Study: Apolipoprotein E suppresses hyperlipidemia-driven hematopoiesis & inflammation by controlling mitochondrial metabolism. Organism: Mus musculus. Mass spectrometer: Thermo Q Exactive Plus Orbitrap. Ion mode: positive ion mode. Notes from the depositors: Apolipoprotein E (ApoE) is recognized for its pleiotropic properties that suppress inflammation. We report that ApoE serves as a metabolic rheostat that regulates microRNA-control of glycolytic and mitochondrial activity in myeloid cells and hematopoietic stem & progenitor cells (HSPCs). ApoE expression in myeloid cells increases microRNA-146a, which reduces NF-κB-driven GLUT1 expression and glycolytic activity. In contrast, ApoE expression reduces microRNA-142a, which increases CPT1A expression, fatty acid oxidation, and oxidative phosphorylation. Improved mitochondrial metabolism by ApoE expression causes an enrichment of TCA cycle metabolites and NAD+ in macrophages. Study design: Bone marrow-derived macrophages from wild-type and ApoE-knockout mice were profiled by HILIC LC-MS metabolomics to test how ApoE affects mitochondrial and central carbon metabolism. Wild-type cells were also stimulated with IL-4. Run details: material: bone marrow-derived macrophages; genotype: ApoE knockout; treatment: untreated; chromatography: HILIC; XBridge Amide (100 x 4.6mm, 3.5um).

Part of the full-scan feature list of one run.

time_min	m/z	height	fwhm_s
3.03	360.3110	2.9e5	7
3.03	343.2838	2.9e5	7
3.03	340.3578	2.7e5	7
3.03	155.1431	2.7e5	12
3.03	211.1692	2.7e5	7
3.03	443.2769	2.5e5	7
3.03	360.2738	2.5e5	10
3.03	379.2476	2.5e5	7
3.03	329.2683	2.4e5	7
3.03	486.3454	2.3e5	7
3.03	416.3007	2.1e5	7
3.03	344.3160	1.9e5	10
3.03	190.0500	1.4e5	8
3.05	378.3578	1.1e6	8
3.05	351.2168	1.1e6	8
3.05	283.2269	8.3e5	10
3.05	409.2807	7.6e5	10
3.05	471.3653	7.2e5	8
3.05	269.0997	7.1e5	12
3.05	368.2433	7.0e5	8
3.05	413.3236	7.0e5	7
3.05	429.2971	6.6e5	8
3.05	267.1722	6.2e5	8
3.05	307.1671	5.5e5	10
3.05	354.2848	5.2e5	10
3.05	355.2241	4.9e5	10
3.05	316.2481	4.9e5	16
3.05	427.3396	4.6e5	7
3.05	392.2542	4.4e5	8
3.05	251.2007	4.2e5	8
3.05	443.3131	4.2e5	7
3.05	113.0961	3.7e5	10
3.05	389.1730	3.5e5	7
3.05	372.3108	3.2e5	12
3.05	306.3003	3.1e5	7
3.05	421.3172	3.1e5	10
3.05	291.1932	2.9e5	7
3.05	115.0755	2.9e5	7
3.05	370.2951	2.7e5	10
3.05	183.1381	2.6e5	13
3.05	373.1989	2.5e5	7
3.05	169.1224	2.4e5	7
3.05	369.2988	2.3e5	10
3.05	423.2738	2.2e5	7
3.05	346.3314	2.1e5	22
3.05	313.2737	1.8e5	7
3.05	327.2894	1.7e5	7
3.05	335.1984	1.7e5	7
3.08	356.2791	1.1e6	10
3.08	575.3913	1.1e6	8
3.08	399.3079	1.1e6	8
3.08	322.2587	9.8e5	8
3.08	531.3658	9.7e5	8
3.08	487.3396	8.8e5	8
3.08	501.3761	7.8e5	8
3.08	371.2556	7.4e5	10
3.08	515.3921	7.3e5	7
3.08	328.2481	7.3e5	10
3.08	385.2931	7.3e5	8
3.08	357.2398	6.6e5	10
3.08	355.2820	5.4e5	10
3.08	333.2996	5.2e5	8
3.08	330.2637	4.8e5	15
3.08	293.1515	4.3e5	8
3.08	98.3202	4.1e5	8
3.08	237.1850	3.6e5	16
3.08	386.3628	3.6e5	7
3.08	267.2319	3.3e5	7
3.08	281.2475	3.1e5	8
3.08	298.2377	3.1e5	8
3.08	381.3157	2.9e5	8
3.08	299.2583	2.9e5	7
3.08	348.2742	2.8e5	18
3.08	377.3260	2.7e5	8
3.08	358.2585	2.2e5	7
3.08	356.3524	2.2e5	7
3.08	414.3209	2.1e5	10
3.08	367.3354	1.9e5	12
3.11	561.3761	1.1e6	8
3.11	241.1799	1.1e6	10
3.11	487.3605	9.4e5	8
3.11	429.3186	8.2e5	8
3.11	366.3214	8.1e5	10
3.11	619.4168	7.5e5	8
3.11	405.2618	7.3e5	15
3.11	401.2670	6.2e5	7
3.11	599.3903	6.1e5	8
3.11	271.2268	5.2e5	10
3.11	334.2949	4.7e5	8
3.11	319.2840	4.7e5	12
3.11	382.2223	4.3e5	10
3.11	458.3473	3.9e5	12
3.11	545.4023	3.9e5	7
3.11	341.2668	3.7e5	10
3.11	328.3210	3.7e5	7
3.11	370.3314	3.7e5	15
3.11	314.2322	3.5e5	13
3.11	279.1358	3.4e5	7
3.11	277.1433	3.3e5	8
3.11	285.2427	3.1e5	7
